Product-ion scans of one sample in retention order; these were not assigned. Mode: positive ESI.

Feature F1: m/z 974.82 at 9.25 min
53.73 [34], 92.99 [29]
181.09 [23], 203.10 [22]
219.60 [21], 226.95 [100]
298.91 [24], 329.26 [25]
362.89 [22], 362.93 [56]
430.92 [48], 445.82 [22]
703.73 [33], 914.24 [23]

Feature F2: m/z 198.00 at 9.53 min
59.56 [40], 108.08 [44]
120.96 [100], 122.95 [57]
138.95 [47], 150.95 [39]
155.99 [39], 156.89 [40]
156.96 [62], 158.97 [73]
161.96 [41], 176.98 [43]
183.46 [41], 191.94 [47]

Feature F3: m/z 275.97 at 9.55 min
63.77 [36], 128.47 [37]
132.90 [37], 150.92 [34]
160.91 [36], 165.90 [50]
170.96 [35], 178.92 [48]
183.91 [72], 201.92 [36]
203.94 [38], 213.93 [51]
216.94 [100], 234.95 [92]

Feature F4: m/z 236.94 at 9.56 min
52.30 [46], 82.94 [54]
125.38 [46], 138.98 [46]
167.92 [78], 168.92 [46]
168.95 [54], 176.92 [47]
177.91 [56], 178.92 [56]
183.91 [100], 198.93 [69]
199.93 [48], 202.95 [62]

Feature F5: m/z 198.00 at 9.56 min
98.62 [35], 120.95 [65]
122.95 [33], 123.08 [32]
132.91 [33], 138.96 [68]
140.96 [65], 156.97 [100]
157.97 [33], 158.97 [63]
160.92 [38], 174.98 [34]
176.98 [48], 176.98 [58]

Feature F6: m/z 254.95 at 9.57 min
66.66 [36], 111.40 [37]
164.89 [34], 167.92 [56]
168.92 [57], 183.91 [57]
187.87 [43], 198.93 [100]
203.95 [54], 214.92 [42]
216.94 [66], 218.94 [34]
234.95 [73], 236.95 [34]

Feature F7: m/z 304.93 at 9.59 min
203.91 [17], 224.89 [18]
227.89 [23], 232.93 [16]
235.88 [15], 237.88 [22]
242.90 [21], 245.89 [25]
252.87 [15], 263.91 [100]
268.38 [19], 276.16 [21]
279.40 [18], 292.35 [18]

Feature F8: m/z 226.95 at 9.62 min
56.84 [35], 60.78 [41]
82.81 [35], 99.95 [36]
100.93 [45], 117.94 [37]
120.95 [43], 133.62 [34]
135.63 [34], 138.96 [100]
156.98 [61], 166.97 [41]
174.99 [50], 178.44 [35]

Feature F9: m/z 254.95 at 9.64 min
130.95 [41], 165.90 [42]
167.92 [79], 181.70 [42]
183.91 [100], 191.45 [45]
198.93 [93], 200.95 [40]
201.90 [39], 203.91 [40]
216.93 [85], 234.95 [88]
235.95 [45], 252.96 [51]

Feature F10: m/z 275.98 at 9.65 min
132.90 [38], 165.91 [50]
167.91 [52], 168.92 [86]
177.91 [47], 185.93 [40]
198.93 [100], 200.92 [43]
201.39 [35], 201.92 [41]
210.92 [38], 216.94 [63]
234.95 [99], 252.97 [44]

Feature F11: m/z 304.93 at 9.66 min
73.69 [25], 209.87 [22]
209.95 [20], 210.89 [20]
215.87 [21], 227.88 [53]
237.88 [49], 240.40 [24]
245.89 [33], 251.89 [22]
259.06 [22], 263.90 [100]
281.93 [22], 305.14 [20]

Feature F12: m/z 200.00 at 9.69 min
120.95 [100], 122.95 [45]
124.86 [46], 132.44 [42]
139.56 [32], 139.96 [33]
140.96 [55], 152.63 [36]
156.97 [72], 158.97 [34]
172.97 [35], 175.01 [32]
175.97 [32], 176.98 [71]

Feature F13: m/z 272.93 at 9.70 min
59.50 [20], 129.39 [20]
143.70 [19], 178.92 [16]
180.53 [20], 196.91 [18]
198.93 [73], 210.08 [25]
212.92 [19], 216.94 [17]
216.95 [31], 219.90 [20]
225.89 [24], 234.95 [100]

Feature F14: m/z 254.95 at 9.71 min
132.90 [20], 156.64 [19]
158.97 [19], 167.92 [27]
178.92 [32], 183.91 [27]
198.92 [64], 201.92 [19]
216.94 [41], 230.72 [20]
234.95 [100], 236.94 [29]
240.43 [19], 252.97 [33]

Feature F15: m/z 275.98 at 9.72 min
168.93 [32], 169.82 [28]
183.91 [70], 186.94 [30]
198.93 [84], 199.93 [37]
213.92 [43], 215.43 [30]
216.94 [54], 217.94 [37]
233.93 [28], 234.95 [100]
254.96 [32], 257.45 [28]

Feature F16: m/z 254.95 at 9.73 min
132.91 [25], 168.93 [24]
178.92 [24], 183.89 [25]
187.92 [25], 198.03 [28]
198.93 [100], 200.43 [29]
201.91 [27], 208.92 [28]
211.97 [30], 216.94 [82]
234.96 [41], 252.95 [43]

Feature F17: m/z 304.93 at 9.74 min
96.02 [31], 109.20 [37]
178.02 [34], 209.43 [31]
209.87 [58], 213.88 [35]
227.88 [40], 228.90 [31]
237.88 [87], 260.90 [35]
263.91 [100], 268.93 [36]
270.91 [32], 283.92 [43]

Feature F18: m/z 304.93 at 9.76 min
202.83 [25], 209.87 [25]
225.41 [24], 227.89 [25]
228.89 [24], 233.90 [22]
237.88 [100], 240.44 [23]
245.89 [51], 245.96 [20]
254.85 [23], 263.91 [75]
264.91 [23], 278.39 [22]

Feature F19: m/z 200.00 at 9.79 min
78.16 [30], 87.52 [24]
90.95 [25], 120.96 [32]
121.96 [33], 122.95 [56]
126.40 [24], 138.96 [85]
140.96 [73], 141.97 [24]
156.96 [45], 158.97 [49]
174.97 [100], 176.98 [42]

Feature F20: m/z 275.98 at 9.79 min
89.84 [23], 169.39 [29]
169.58 [24], 180.91 [36]
181.92 [22], 183.91 [24]
195.91 [22], 198.93 [49]
200.93 [52], 209.93 [22]
213.92 [50], 216.94 [100]
234.95 [70], 235.95 [22]

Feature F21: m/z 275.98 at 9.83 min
160.91 [18], 165.91 [18]
168.92 [21], 186.93 [19]
194.91 [16], 195.91 [26]
198.93 [44], 199.93 [23]
203.94 [16], 213.92 [16]
216.94 [20], 223.63 [18]
234.95 [100], 235.95 [20]

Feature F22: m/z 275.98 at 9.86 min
165.90 [30], 167.91 [26]
168.93 [31], 180.92 [41]
181.93 [25], 183.91 [24]
198.93 [44], 199.93 [28]
200.92 [28], 209.93 [22]
213.92 [38], 216.94 [65]
234.95 [100], 235.95 [27]

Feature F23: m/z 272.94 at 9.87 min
63.37 [18], 101.62 [21]
113.60 [21], 119.07 [20]
164.92 [22], 168.93 [21]
169.92 [20], 178.92 [20]
180.92 [33], 198.93 [33]
212.43 [22], 216.94 [25]
217.94 [21], 234.95 [100]

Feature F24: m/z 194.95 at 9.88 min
79.08 [16], 101.96 [20]
116.93 [19], 120.95 [17]
124.01 [18], 134.94 [31]
136.51 [21], 136.94 [20]
138.95 [22], 150.97 [22]
156.96 [44], 159.99 [25]
165.93 [28], 174.97 [100]

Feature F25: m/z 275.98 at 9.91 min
79.02 [18], 167.92 [30]
168.93 [19], 183.91 [30]
195.92 [33], 198.93 [44]
200.93 [25], 201.92 [21]
201.96 [18], 203.94 [27]
216.94 [76], 234.95 [100]
243.93 [20], 252.96 [25]

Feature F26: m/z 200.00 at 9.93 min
71.33 [26], 98.98 [24]
116.93 [31], 116.97 [23]
120.95 [31], 122.95 [37]
138.95 [59], 140.96 [43]
147.56 [22], 156.97 [45]
158.97 [42], 168.93 [34]
174.97 [32], 176.98 [100]

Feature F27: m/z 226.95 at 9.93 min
104.96 [33], 117.94 [37]
120.96 [55], 121.96 [35]
128.95 [51], 132.90 [32]
135.95 [34], 138.96 [100]
158.93 [33], 160.43 [44]
165.42 [33], 174.98 [57]
184.96 [55], 200.95 [45]

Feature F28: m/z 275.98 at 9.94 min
158.98 [17], 165.43 [18]
165.90 [23], 167.92 [26]
168.93 [33], 168.94 [18]
183.91 [22], 198.81 [16]
198.93 [84], 199.89 [19]
212.92 [25], 216.94 [72]
234.95 [100], 252.96 [21]

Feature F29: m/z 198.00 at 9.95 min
105.12 [25], 111.87 [27]
112.96 [26], 116.93 [26]
120.95 [32], 122.95 [39]
134.94 [25], 138.97 [76]
147.40 [26], 156.97 [50]
158.97 [78], 164.94 [27]
174.98 [100], 196.02 [30]

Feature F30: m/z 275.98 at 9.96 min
126.10 [22], 134.94 [24]
168.93 [29], 181.92 [42]
183.91 [34], 198.93 [59]
199.93 [30], 203.94 [28]
213.93 [22], 216.94 [31]
229.10 [22], 234.95 [100]
235.95 [33], 243.93 [22]

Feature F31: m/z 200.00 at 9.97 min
120.95 [61], 122.95 [46]
135.95 [26], 138.95 [37]
138.97 [34], 139.96 [25]
140.96 [42], 150.08 [25]
156.97 [54], 157.97 [31]
158.97 [60], 174.97 [100]
176.99 [36], 200.02 [25]

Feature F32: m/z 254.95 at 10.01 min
69.16 [28], 138.97 [33]
167.92 [44], 168.92 [29]
178.92 [40], 184.92 [33]
185.93 [33], 198.93 [32]
206.43 [30], 208.43 [29]
216.94 [45], 217.93 [29]
234.94 [100], 236.96 [40]

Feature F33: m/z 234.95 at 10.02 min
89.57 [31], 160.91 [100]
168.92 [58], 177.92 [28]
178.91 [37], 180.92 [32]
183.98 [31], 186.93 [32]
198.93 [50], 200.93 [30]
200.95 [30], 206.94 [27]
217.94 [43], 234.95 [86]

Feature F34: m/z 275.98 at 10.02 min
149.02 [21], 165.90 [23]
180.92 [35], 183.91 [27]
183.96 [23], 198.93 [83]
199.42 [22], 201.93 [35]
208.93 [43], 216.94 [81]
216.97 [35], 234.96 [100]
235.95 [41], 252.96 [22]

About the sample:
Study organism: Actinomyces
Instrument: maXis
Data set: ICBG Stuffs Upload
Repository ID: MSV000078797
